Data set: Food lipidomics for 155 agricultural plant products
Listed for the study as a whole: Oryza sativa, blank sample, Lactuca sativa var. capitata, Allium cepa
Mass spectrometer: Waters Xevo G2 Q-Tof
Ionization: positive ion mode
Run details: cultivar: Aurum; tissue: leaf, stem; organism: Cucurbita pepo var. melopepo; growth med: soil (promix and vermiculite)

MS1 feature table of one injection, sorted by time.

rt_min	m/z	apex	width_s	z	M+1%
2.96	845.505	7.4e2	7	-	-
2.96	363.263	4.8e2	7	-	-
2.96	165.088	3.9e2	5	-	-
2.98	590.443	1.3e3	5	-	-
2.98	795.526	1.3e3	2	1	59
2.98	778.541	7.5e2	7	1	63
2.98	573.412	7.2e2	4	-	-
2.99	778.560	9.5e2	5	-	-
2.99	759.533	7.6e2	3	-	-
2.99	429.376	4.5e2	10	-	-
2.99	221.150	3.8e2	6	-	-
3.00	851.598	8.0e2	10	-	-
3.01	840.568	3.7e2	13	-	-
3.02	840.538	6.7e2	5	-	-
3.04	170.123	6.3e2	9	-	-
3.04	150.021	5.6e2	7	-	-
3.04	441.303	3.2e2	6	-	-
3.06	846.573	6.2e2	6	-	-
3.06	491.354	4.5e2	5	-	-
3.06	565.408	3.1e2	9	-	-
3.06	443.303	3.1e2	11	-	-
3.07	449.343	7.0e2	11	-	-
3.09	393.300	1.1e3	13	-	-
3.09	413.265	1.0e3	8	-	-
3.09	261.147	9.9e2	8	-	-
3.09	449.333	8.7e2	11	-	-
3.09	191.070	8.3e2	11	-	-
3.09	251.128	7.4e2	8	-	-
3.09	435.307	4.3e2	10	-	-
3.09	799.580	4.0e2	7	-	-
3.12	280.157	1.1e3	5	-	-
3.12	712.484	1.1e3	5	-	-
3.12	770.534	9.3e2	12	-	-
3.12	613.465	3.4e2	10	-	-
3.12	566.374	3.3e2	11	-	-
3.12	798.609	3.1e2	8	-	-
3.15	813.501	1.0e3	8	-	-
3.15	814.566	9.5e2	6	-	-
3.15	798.559	8.1e2	11	1	78
3.15	791.526	7.0e2	13	-	-
